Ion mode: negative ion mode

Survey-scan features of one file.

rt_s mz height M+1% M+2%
528 118.937 9.1e0 - -
528 101.938 7.1e0 - -
528 169.884 4.1e0 - -
529 200.862 7.7e0 - -
529 113.930 5.6e0 - -
529 170.830 4.1e0 - -
530 103.921 1.8e1 - -
530 229.019 6.1e0 - -
530 102.947 2.9e1 - -
530 146.941 2.0e1 - -
530 171.877 7.1e0 - -
531 217.868 1.4e1 - -
531 198.872 7.1e0 - -
531 173.869 1.4e1 - -
531 178.983 1.0e1 - -
531 218.866 9.1e0 - -
531 157.864 5.1e0 - -
532 127.874 1.6e1 - -
533 206.977 1.8e1 - -
533 378.784 1.2e1 - -
533 122.899 6.1e0 - -
533 215.867 5.4e0 - -
533 144.922 1.1e1 - -
533 125.932 1.0e1 - -
534 291.202 1.8e1 - -
534 405.273 9.1e0 - -
534 145.936 1.8e1 - -
534 527.292 1.8e1 35 -
534 143.864 6.1e0 - -
535 103.924 1.3e1 - -
535 123.902 1.1e1 - -
535 170.871 6.1e0 - -
536 144.926 1.9e1 - -
536 162.985 1.1e1 - -
536 703.962 5.1e0 - -
537 502.105 1.7e1 - -
537 134.987 1.2e1 - -
537 648.025 1.2e1 - -
537 792.942 9.0e0 - -
537 511.091 3.4e1 - -
537 693.333 3.2e1 - -
537 117.929 2.6e1 - -
537 127.876 1.4e1 - -
537 521.064 8.1e0 - -
538 557.023 1.2e1 - -
538 145.928 1.1e1 - -
538 183.015 1.0e1 - -
538 825.264 5.1e0 - -
538 206.972 1.6e1 - -
538 135.909 1.2e1 - -
538 101.940 1.1e1 - -
539 102.950 3.2e1 - -
539 125.931 1.3e1 - -
540 694.333 1.1e1 - -
540 178.982 8.1e0 - -
540 144.920 2.1e1 - -
540 532.101 1.8e1 - -
540 405.278 9.6e0 - -
541 218.869 1.6e1 - -
541 174.879 1.7e1 - -
541 123.901 1.1e1 - -
542 118.927 9.1e0 - -
543 137.010 2.8e1 - -
543 127.872 1.4e1 - -
543 680.005 8.1e0 - -
543 217.857 8.1e0 - -
544 102.947 2.0e1 - -
544 183.016 1.3e1 - -
544 585.011 9.1e0 - -
545 438.104 1.9e1 - -
545 510.034 1.2e1 - -
545 118.996 7.2e0 - -
545 156.893 3.0e0 - -
545 103.921 1.5e1 - -
545 677.997 1.0e1 - -
545 173.944 4.1e0 - -
545 154.937 4.1e0 - -
546 134.893 1.3e1 - -
546 899.469 7.1e0 - -
546 197.864 5.1e0 - -
546 343.801 3.0e0 - -
546 174.877 1.9e1 - -
546 112.988 8.1e0 - -
547 136.892 1.0e1 - -
547 628.015 5.1e0 - -
547 144.925 1.9e1 - -
547 180.865 1.3e1 - -
548 125.928 1.9e1 - -
548 145.929 1.4e1 - -
548 217.867 1.1e1 - -
548 157.864 8.1e0 - -
548 207.840 7.0e0 - -
548 100.932 2.9e1 - -
548 146.943 1.4e1 - -
549 101.931 1.4e1 - -
549 141.867 6.0e0 - -
549 643.644 4.1e0 - -
549 173.869 1.4e1 - -
549 520.069 1.0e1 - -
550 145.933 1.3e1 - -
550 528.087 9.8e0 - -
550 127.869 1.6e1 - -
551 556.017 1.5e1 - -
551 725.383 7.1e0 - -
552 187.848 9.1e0 - -
552 741.360 3.0e0 - -
553 290.793 8.1e0 - -
553 158.885 6.1e0 - -
554 676.023 9.1e0 - -
554 123.903 9.1e0 - -
554 270.858 5.1e0 - -
554 162.986 8.1e0 - -
555 117.928 2.8e1 - -
555 134.893 2.0e1 - -
555 693.339 1.3e1 - -
555 172.865 1.2e1 - -
555 178.978 1.1e1 - -
555 183.013 9.0e0 - -
555 502.113 8.1e0 - -
556 127.875 1.4e1 - -
556 161.865 5.1e0 - -
556 125.878 2.6e1 - -
556 294.185 7.1e0 - -
557 101.942 1.0e1 - -
557 159.864 9.1e0 - -
557 199.861 1.3e1 - -
557 520.065 1.1e1 - -
558 339.208 8.1e0 - -
558 153.877 6.7e0 - -
560 146.938 1.9e1 - -
560 145.932 1.6e1 - -
560 172.870 1.2e1 - -
560 118.932 9.1e0 - -
560 134.898 1.4e1 - -
560 344.862 6.1e0 - -
561 162.837 1.1e1 - -
561 510.037 1.5e1 - -
561 556.015 1.4e1 - -
561 135.898 1.0e1 - -
561 168.842 5.1e0 - -
562 173.875 1.9e1 - -
562 114.933 1.1e1 - -
562 501.139 7.1e0 - -
563 647.338 2.9e1 - -
563 486.118 4.1e0 - -
563 648.049 9.1e0 - -
564 137.013 2.6e1 - -
564 125.872 2.3e1 - -
564 134.985 1.0e1 - -
564 118.992 6.9e0 - -
564 113.931 7.5e0 - -
564 123.900 7.4e0 - -
564 207.843 6.1e0 - -
565 217.866 1.0e1 - -
565 170.837 9.1e0 - -
565 127.933 6.1e0 - -
566 368.981 3.3e1 - -
566 137.010 2.9e1 - -
566 173.873 2.2e1 - -
567 146.937 2.4e1 - -
567 134.896 1.9e1 - -
567 165.903 5.1e0 - -
567 178.978 1.1e1 - -
568 102.947 2.9e1 - -
568 118.996 5.1e0 - -
569 114.946 1.6e1 - -
569 207.839 9.1e0 - -
569 368.975 4.2e1 - -
569 160.843 1.2e1 - -
569 122.897 9.1e0 - -
569 168.845 6.1e0 - -
570 127.872 2.2e1 - -
570 104.933 7.1e0 - -
570 126.931 6.1e0 - -
570 287.777 5.1e0 - -
570 725.403 6.1e0 - -
571 262.853 1.2e1 - -
571 188.852 7.1e0 - -
571 216.856 7.1e0 - -
572 103.923 2.1e1 - -
573 186.866 6.1e0 - -
573 162.989 1.4e1 - -
574 102.950 3.2e1 - -
574 101.939 1.6e1 - -
574 206.979 1.3e1 - -
574 162.845 9.1e0 - -
574 210.949 3.0e0 - -
574 174.878 1.5e1 - -
574 344.867 6.1e0 - -
575 144.925 2.1e1 - -
575 135.900 1.5e1 - -
575 187.852 1.0e1 - -
575 405.266 1.7e1 - -
575 151.887 4.7e0 - -
576 183.016 9.1e0 - -
576 168.837 6.1e0 - -
576 104.930 3.0e0 - -
576 125.875 2.4e1 - -
576 117.925 2.4e1 - -
577 125.927 1.8e1 - -
